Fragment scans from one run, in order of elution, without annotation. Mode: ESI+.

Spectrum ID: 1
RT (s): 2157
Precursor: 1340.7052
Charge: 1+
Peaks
- 596.318 / 21
- 645.528 / 4
- 712.560 / 15
- 719.313 / 44
- 720.295 / 100
- 721.195 / 8
- 754.439 / 12
- 782.607 / 12
- 1030.421 / 20
- 1084.751 / 20
- 1199.125 / 28
$$$$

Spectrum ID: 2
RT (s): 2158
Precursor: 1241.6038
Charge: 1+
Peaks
- 433.096 / 10
- 459.553 / 6
- 601.487 / 9
- 621.476 / 100
- 677.357 / 4
- 816.795 / 10
- 877.321 / 3
- 887.338 / 11
- 914.486 / 11
- 922.898 / 23
- 1031.553 / 18
- 1071.792 / 9
- 1133.397 / 9
- 1138.590 / 6
- 1156.321 / 9
- 1178.641 / 4
- 1181.742 / 12
- 1184.415 / 11
- 1205.682 / 6
- 1211.421 / 9
- 1222.451 / 17
- 1223.420 / 6
- 1224.748 / 6
$$$$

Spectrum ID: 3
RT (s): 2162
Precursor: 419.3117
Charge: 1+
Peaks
- 71.096 / 22
- 85.102 / 36
- 113.091 / 16
- 127.040 / 95
- 141.121 / 14
- 149.007 / 8
- 167.117 / 4
- 184.168 / 2
- 247.052 / 2
- 261.129 / 25
- 265.240 / 4
- 275.093 / 100
- 279.186 / 19
- 289.247 / 14
- 293.133 / 86
- 307.211 / 6
- 321.319 / 3
- 329.011 / 2
- 344.255 / 3
- 359.115 / 3
- 363.188 / 4
- 377.124 / 8
- 401.301 / 18
- 402.292 / 4
$$$$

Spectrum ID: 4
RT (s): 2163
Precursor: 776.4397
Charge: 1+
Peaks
- 184.012 / 90
- 387.308 / 12
- 390.354 / 16
- 392.352 / 12
- 440.279 / 4
- 496.253 / 4
- 520.476 / 8
- 522.290 / 4
- 536.278 / 4
- 538.458 / 4
- 549.511 / 8
- 556.581 / 4
- 559.580 / 6
- 575.489 / 4
- 586.349 / 8
- 587.392 / 6
- 591.677 / 35
- 594.767 / 5
- 621.319 / 28
- 625.857 / 6
- 630.900 / 5
- 633.452 / 4
- 635.623 / 6
- 651.891 / 5
- 652.628 / 20
- 658.674 / 4
- 689.629 / 9
- 716.386 / 14
- 717.437 / 16
- 731.062 / 5
- 732.762 / 5
- 741.590 / 5
- 746.517 / 6
- 757.701 / 10
- 758.656 / 100
- 759.557 / 22
$$$$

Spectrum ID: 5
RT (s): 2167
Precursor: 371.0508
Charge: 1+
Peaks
- 111.139 / 2
- 129.018 / 10
- 147.038 / 8
- 161.045 / 2
- 194.960 / 27
- 203.073 / 3
- 237.063 / 2
- 241.217 / 8
- 259.124 / 28
- 269.010 / 4
- 287.047 / 3
- 294.887 / 10
- 311.054 / 20
- 312.212 / 3
- 313.075 / 4
- 328.940 / 100
- 330.063 / 2
- 352.992 / 31
- 354.110 / 3
- 355.012 / 23
$$$$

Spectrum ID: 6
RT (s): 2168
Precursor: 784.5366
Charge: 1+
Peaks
- 184.055 / 15
- 266.330 / 3
- 311.256 / 3
- 329.200 / 10
- 364.235 / 51
- 403.374 / 12
- 421.267 / 96
- 421.872 / 3
- 599.572 / 3
- 643.537 / 100
- 644.151 / 3
- 725.463 / 3
- 766.558 / 40
$$$$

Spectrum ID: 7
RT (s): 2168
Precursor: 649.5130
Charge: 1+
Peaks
- 124.999 / 3
- 184.072 / 100
- 185.075 / 30
- 186.076 / 15
$$$$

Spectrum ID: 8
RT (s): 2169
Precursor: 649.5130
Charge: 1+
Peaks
- 183.989 / 100
- 184.996 / 35
- 186.010 / 17
- 631.548 / 13
$$$$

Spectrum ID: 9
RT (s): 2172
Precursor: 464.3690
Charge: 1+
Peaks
- 92.971 / 14
- 100.112 / 26
- 102.888 / 15
- 104.871 / 20
- 121.001 / 16
- 124.999 / 67
- 146.977 / 16
- 184.071 / 100
- 199.256 / 20
- 217.027 / 15
- 259.783 / 15
- 264.265 / 37
- 277.976 / 16
- 294.126 / 18
- 301.267 / 18
- 301.294 / 17
- 339.720 / 18
- 442.832 / 17
- 446.430 / 49
$$$$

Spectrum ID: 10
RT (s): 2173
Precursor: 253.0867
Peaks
- 98.133 / 4
- 138.094 / 27
- 139.122 / 3
- 154.079 / 3
- 155.081 / 3
- 169.010 / 3
- 178.200 / 17
- 179.168 / 2
- 180.036 / 3
- 181.219 / 2
- 193.064 / 7
- 195.042 / 13
- 196.129 / 57
- 207.153 / 6
- 211.009 / 26
- 217.170 / 6
- 221.256 / 2
- 235.136 / 100
- 236.182 / 30
$$$$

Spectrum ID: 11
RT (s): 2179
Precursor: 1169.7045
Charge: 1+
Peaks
- 469.522 / 27
- 494.458 / 45
- 519.480 / 21
- 521.751 / 15
- 538.797 / 37
- 599.446 / 17
- 605.072 / 13
- 606.116 / 27
- 625.327 / 56
- 647.543 / 37
- 669.403 / 84
- 725.226 / 38
- 789.270 / 43
- 811.688 / 18
- 814.487 / 25
- 839.583 / 61
- 860.245 / 19
- 860.851 / 25
- 863.202 / 100
- 1110.660 / 10
- 1111.537 / 24
- 1124.244 / 74
$$$$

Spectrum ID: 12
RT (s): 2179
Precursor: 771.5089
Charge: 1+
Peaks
- 98.984 / 8
- 99.932 / 4
- 123.117 / 4
- 146.980 / 4
- 173.019 / 11
- 183.920 / 3
- 184.072 / 100
- 185.075 / 6
- 194.847 / 4
- 217.805 / 4
- 270.240 / 4
- 337.271 / 16
- 425.070 / 4
- 469.701 / 4
- 525.332 / 4
- 525.458 / 9
- 543.470 / 12
- 588.460 / 10
- 599.499 / 36
- 660.481 / 4
- 748.729 / 3
$$$$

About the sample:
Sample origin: Mus musculus
Strain: C57BL/6J
Material: lung
Method: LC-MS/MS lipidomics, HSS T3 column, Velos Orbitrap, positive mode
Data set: Lipidomics reveals dramatic lipid compositional changes in the maturing postnatal lung
